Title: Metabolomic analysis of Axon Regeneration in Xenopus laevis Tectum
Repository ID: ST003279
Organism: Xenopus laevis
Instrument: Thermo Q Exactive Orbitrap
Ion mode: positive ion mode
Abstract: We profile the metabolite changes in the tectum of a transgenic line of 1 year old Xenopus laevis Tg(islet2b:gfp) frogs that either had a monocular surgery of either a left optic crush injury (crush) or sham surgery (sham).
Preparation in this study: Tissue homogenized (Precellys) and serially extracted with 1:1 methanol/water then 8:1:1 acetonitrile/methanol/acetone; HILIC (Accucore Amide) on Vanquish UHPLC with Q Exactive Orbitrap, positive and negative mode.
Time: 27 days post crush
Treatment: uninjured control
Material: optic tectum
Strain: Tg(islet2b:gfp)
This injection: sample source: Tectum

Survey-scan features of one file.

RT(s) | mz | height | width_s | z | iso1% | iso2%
830 | 196.144 | 2.1e5 | 5 | - | - | -
830 | 150.127 | 2.1e5 | 5 | - | - | -
830 | 169.133 | 2.1e5 | 5 | - | - | -
830 | 344.294 | 2.0e5 | 5 | - | - | -
830 | 227.125 | 2.0e5 | 6 | - | - | -
830 | 631.299 | 2.0e5 | 7 | - | - | -
830 | 193.181 | 2.0e5 | 6 | - | - | -
830 | 174.148 | 2.0e5 | 6 | - | - | -
830 | 129.138 | 2.0e5 | 6 | - | - | -
830 | 226.011 | 2.0e5 | 5 | - | - | -
830 | 285.327 | 2.0e5 | 7 | - | - | -
830 | 388.392 | 1.9e5 | 4 | - | - | -
830 | 88.076 | 1.9e5 | 6 | - | - | -
830 | 268.263 | 1.9e5 | 5 | - | - | -
830 | 752.514 | 1.9e5 | 5 | - | - | -
830 | 405.052 | 1.9e5 | 5 | - | - | -
830 | 350.166 | 1.8e5 | 7 | - | - | -
830 | 316.263 | 1.8e5 | 5 | - | - | -
830 | 315.177 | 1.8e5 | 5 | - | - | -
830 | 108.058 | 1.8e5 | 7 | - | - | -
830 | 541.260 | 1.8e5 | 7 | - | - | -
830 | 286.310 | 1.8e5 | 6 | - | - | -
830 | 476.305 | 1.8e5 | 5 | - | - | -
830 | 158.964 | 1.8e5 | 5 | - | - | -
830 | 389.177 | 1.8e5 | 6 | - | - | -
830 | 228.195 | 1.8e5 | 7 | - | - | -
830 | 301.074 | 1.8e5 | 7 | - | - | -
830 | 242.211 | 1.8e5 | 5 | - | - | -
830 | 328.232 | 1.8e5 | 4 | - | - | -
830 | 391.192 | 1.7e5 | 4 | - | - | -
830 | 527.273 | 1.7e5 | 7 | - | - | -
830 | 141.102 | 1.7e5 | 5 | - | - | -
830 | 106.065 | 1.7e5 | 5 | - | - | -
830 | 90.092 | 1.7e5 | 4 | - | - | -
830 | 126.128 | 1.7e5 | 5 | - | - | -
830 | 75.094 | 1.6e5 | 8 | - | - | -
830 | 278.066 | 1.6e5 | 6 | - | - | -
830 | 340.320 | 1.6e5 | 6 | - | - | -
830 | 481.260 | 1.6e5 | 7 | - | - | -
830 | 472.362 | 1.6e5 | 4 | 1 | 46 | -
830 | 173.078 | 1.6e5 | 4 | - | - | -
830 | 162.127 | 1.5e5 | 7 | - | - | -
830 | 178.122 | 1.5e5 | 5 | - | - | -
830 | 362.925 | 1.5e5 | 6 | - | - | -
830 | 465.260 | 1.5e5 | 4 | - | - | -
830 | 205.191 | 1.5e5 | 4 | - | - | -
830 | 226.252 | 1.5e5 | 8 | - | - | -
830 | 516.388 | 1.5e5 | 6 | - | - | -
830 | 115.123 | 1.4e5 | 4 | - | - | -
830 | 195.122 | 1.4e5 | 5 | - | - | -
830 | 380.213 | 1.4e5 | 7 | - | - | -
830 | 183.162 | 1.4e5 | 5 | - | - | -
830 | 200.164 | 1.4e5 | 6 | - | - | -
830 | 156.174 | 1.4e5 | 5 | - | - | -
830 | 85.076 | 1.4e5 | 5 | - | - | -
830 | 140.143 | 1.4e5 | 5 | - | - | -
830 | 483.247 | 1.4e5 | 6 | - | - | -
830 | 140.068 | 1.4e5 | 5 | - | - | -
830 | 199.001 | 1.4e5 | 5 | - | - | -
830 | 299.182 | 1.4e5 | 6 | - | - | -
830 | 176.143 | 1.4e5 | 6 | - | - | -
830 | 172.133 | 1.4e5 | 7 | - | - | -
830 | 157.169 | 1.3e5 | 7 | - | - | -
830 | 168.113 | 1.3e5 | 7 | - | - | -
830 | 796.539 | 1.3e5 | 7 | - | - | -
830 | 358.346 | 1.3e5 | 7 | - | - | -
830 | 212.200 | 1.3e5 | 7 | - | - | -
830 | 289.140 | 1.3e5 | 5 | - | - | -
830 | 166.107 | 1.3e5 | 6 | - | - | -
830 | 240.268 | 1.3e5 | 9 | - | - | -
830 | 326.268 | 1.3e5 | 6 | - | - | -
830 | 329.193 | 1.3e5 | 5 | - | - | -
830 | 308.257 | 1.3e5 | 7 | - | - | -
830 | 174.185 | 1.3e5 | 5 | - | - | -
830 | 376.356 | 1.3e5 | 6 | - | - | -
830 | 560.414 | 1.3e5 | 7 | - | - | -
830 | 373.219 | 1.2e5 | 7 | - | - | -
830 | 389.249 | 1.2e5 | 8 | - | - | -
830 | 181.133 | 1.2e5 | 4 | - | - | -
830 | 329.171 | 1.2e5 | 7 | - | - | -
830 | 212.237 | 1.2e5 | 8 | - | - | -
830 | 184.169 | 1.2e5 | 6 | - | - | -
835 | 102.091 | 9.1e5 | 4 | 1 | 5 | 1
835 | 86.097 | 8.5e5 | 3 | 1 | 5 | -
835 | 88.112 | 5.4e5 | 3 | 1 | 5 | -
835 | 167.154 | 3.2e5 | 5 | - | - | -
835 | 83.061 | 2.9e5 | 4 | - | - | -
835 | 105.110 | 2.7e5 | 3 | - | - | -
835 | 79.990 | 1.3e5 | 4 | - | - | -
835 | 75.100 | 1.2e5 | 4 | - | - | -
841 | 102.091 | 7.4e5 | 3 | 1 | 5 | -
841 | 105.042 | 6.3e5 | 3 | 1 | 5 | -
841 | 86.097 | 6.0e5 | 4 | 1 | 4 | -
841 | 88.112 | 3.9e5 | 4 | 1 | 6 | -
841 | 102.128 | 1.8e5 | 4 | 1 | 5 | -
841 | 83.061 | 1.6e5 | 4 | - | - | -
841 | 79.990 | 1.5e5 | 4 | - | - | -
842 | 279.092 | 1.4e6 | 3 | 1 | 18 | -
842 | 304.299 | 1.4e6 | 3 | 1 | 17 | 2
842 | 300.325 | 1.2e6 | 3 | 1 | 22 | 2
842 | 352.181 | 1.1e6 | 3 | 1 | 22 | 3
842 | 256.299 | 1.1e6 | 3 | 1 | 18 | -
842 | 273.166 | 1.0e6 | 3 | 1 | 14 | -
842 | 146.117 | 8.8e5 | 3 | 1 | 9 | 2
842 | 296.294 | 7.5e5 | 3 | 1 | 17 | 4
842 | 217.104 | 6.6e5 | 3 | 1 | 8 | -
842 | 324.150 | 5.7e5 | 3 | 1 | 22 | -
842 | 263.088 | 5.4e5 | 3 | 1 | 17 | 4
842 | 132.102 | 5.4e5 | 3 | 1 | 7 | 8
842 | 144.982 | 5.1e5 | 4 | 1 | 5 | 45
842 | 353.144 | 5.0e5 | 3 | 1 | 30 | -
842 | 215.125 | 4.9e5 | 3 | 1 | 8 | -
842 | 125.107 | 4.8e5 | 3 | 1 | 5 | -
842 | 153.138 | 4.7e5 | 3 | 1 | 11 | -
842 | 111.092 | 4.6e5 | 3 | 1 | 5 | -
842 | 203.175 | 4.5e5 | 3 | 1 | 9 | -
842 | 312.289 | 4.4e5 | 3 | 1 | 17 | -
842 | 118.123 | 4.4e5 | 3 | 1 | 6 | -
842 | 360.361 | 4.0e5 | 3 | 1 | 25 | -
842 | 313.197 | 3.8e5 | 3 | 1 | 15 | -
842 | 261.130 | 3.1e5 | 3 | 1 | 8 | -
842 | 105.110 | 3.0e5 | 3 | 1 | 8 | -
842 | 130.159 | 3.0e5 | 3 | 1 | 9 | -
842 | 337.145 | 2.9e5 | 3 | 1 | 20 | -
842 | 139.123 | 2.9e5 | 3 | - | - | -
842 | 346.309 | 2.8e5 | 3 | 1 | 24 | -
842 | 277.113 | 2.8e5 | 3 | 1 | 17 | -
842 | 270.278 | 2.8e5 | 3 | 1 | 18 | -
842 | 119.118 | 2.7e5 | 3 | - | - | -
842 | 116.107 | 2.6e5 | 3 | - | - | -
842 | 255.156 | 2.6e5 | 3 | 1 | 12 | -
842 | 118.086 | 2.4e5 | 3 | - | - | -
842 | 305.156 | 2.4e5 | 3 | 1 | 17 | -
842 | 318.278 | 2.3e5 | 3 | 1 | 20 | 22
842 | 314.304 | 2.1e5 | 3 | 1 | 23 | -
842 | 196.205 | 2.1e5 | 3 | 1 | 15 | -
842 | 280.299 | 2.1e5 | 3 | 1 | 22 | -
842 | 193.133 | 2.0e5 | 3 | 1 | 12 | -
842 | 158.154 | 1.9e5 | 3 | 1 | 14 | -
842 | 226.951 | 1.8e5 | 3 | - | - | -
842 | 532.383 | 1.8e5 | 3 | 1 | 28 | -
842 | 331.208 | 1.8e5 | 3 | - | - | -
842 | 141.138 | 1.7e5 | 3 | - | - | -
842 | 597.338 | 1.6e5 | 3 | 1 | 34 | -
842 | 172.169 | 1.6e5 | 3 | 1 | 7 | -
842 | 302.283 | 1.6e5 | 3 | 1 | 20 | -
842 | 173.078 | 1.6e5 | 3 | - | - | -
842 | 553.312 | 1.6e5 | 3 | 1 | 41 | -
842 | 318.291 | 1.5e5 | 3 | - | - | -
842 | 330.314 | 1.5e5 | 3 | 1 | 19 | -
842 | 155.144 | 1.5e5 | 3 | - | - | -
842 | 365.156 | 1.5e5 | 3 | 1 | 15 | -
842 | 233.078 | 1.4e5 | 3 | - | - | -
842 | 641.364 | 1.4e5 | 3 | 1 | 43 | -
842 | 250.201 | 1.4e5 | 3 | - | - | -
842 | 294.278 | 1.4e5 | 3 | 1 | 20 | -
842 | 349.182 | 1.4e5 | 3 | - | - | -
842 | 254.283 | 1.4e5 | 3 | - | - | -
842 | 240.180 | 1.4e5 | 3 | 1 | 15 | -
842 | 186.185 | 1.3e5 | 3 | - | - | -
842 | 114.128 | 1.3e5 | 3 | - | - | -
842 | 296.242 | 1.3e5 | 3 | 1 | 11 | -
842 | 576.409 | 1.3e5 | 3 | 1 | 39 | -
842 | 620.435 | 1.3e5 | 3 | 1 | 48 | -
842 | 127.123 | 1.3e5 | 3 | - | - | -
842 | 493.312 | 1.3e5 | 3 | 1 | 20 | -
842 | 308.242 | 1.2e5 | 3 | 1 | 14 | -
848 | 74.097 | 1.1e6 | 4 | - | - | -
848 | 102.091 | 4.4e5 | 4 | - | - | -
848 | 86.097 | 4.1e5 | 5 | - | - | -
848 | 88.112 | 2.6e5 | 5 | - | - | -
849 | 74.097 | 7.1e5 | 4 | - | - | -
851 | 300.325 | 1.5e6 | 3 | 1 | 20 | 2
851 | 75.100 | 1.5e6 | 4 | - | - | -
851 | 273.166 | 1.4e6 | 3 | 1 | 11 | -
851 | 352.181 | 1.4e6 | 3 | 1 | 21 | 3
851 | 279.092 | 1.3e6 | 3 | 1 | 18 | -
851 | 146.117 | 1.2e6 | 3 | 1 | 7 | -
851 | 296.294 | 8.6e5 | 3 | 1 | 21 | -
851 | 95.061 | 8.4e5 | 4 | - | - | -
851 | 79.990 | 8.1e5 | 4 | - | - | -
851 | 125.107 | 7.8e5 | 3 | 1 | 6 | -
851 | 217.104 | 7.6e5 | 3 | 1 | 9 | -
851 | 100.112 | 7.5e5 | 4 | - | - | -
851 | 263.088 | 7.5e5 | 3 | 1 | 19 | -
851 | 324.150 | 7.0e5 | 4 | 1 | 21 | -
851 | 353.144 | 7.0e5 | 3 | 1 | 26 | -
851 | 118.123 | 6.8e5 | 3 | 1 | 6 | -
851 | 132.102 | 6.7e5 | 3 | 1 | 7 | 6
851 | 87.100 | 6.7e5 | 4 | - | - | -
851 | 103.095 | 6.3e5 | 4 | - | - | -
851 | 360.361 | 6.0e5 | 3 | 1 | 26 | -
851 | 313.197 | 5.8e5 | 3 | 1 | 12 | -
851 | 203.175 | 5.4e5 | 3 | 1 | 13 | -
851 | 97.076 | 5.4e5 | 4 | - | - | -
851 | 153.138 | 5.2e5 | 3 | 1 | 9 | 22
851 | 312.289 | 5.1e5 | 3 | 1 | 19 | -
851 | 261.130 | 4.7e5 | 3 | 1 | 10 | -
851 | 130.159 | 4.6e5 | 3 | 1 | 11 | -
851 | 305.156 | 4.2e5 | 3 | 1 | 11 | -
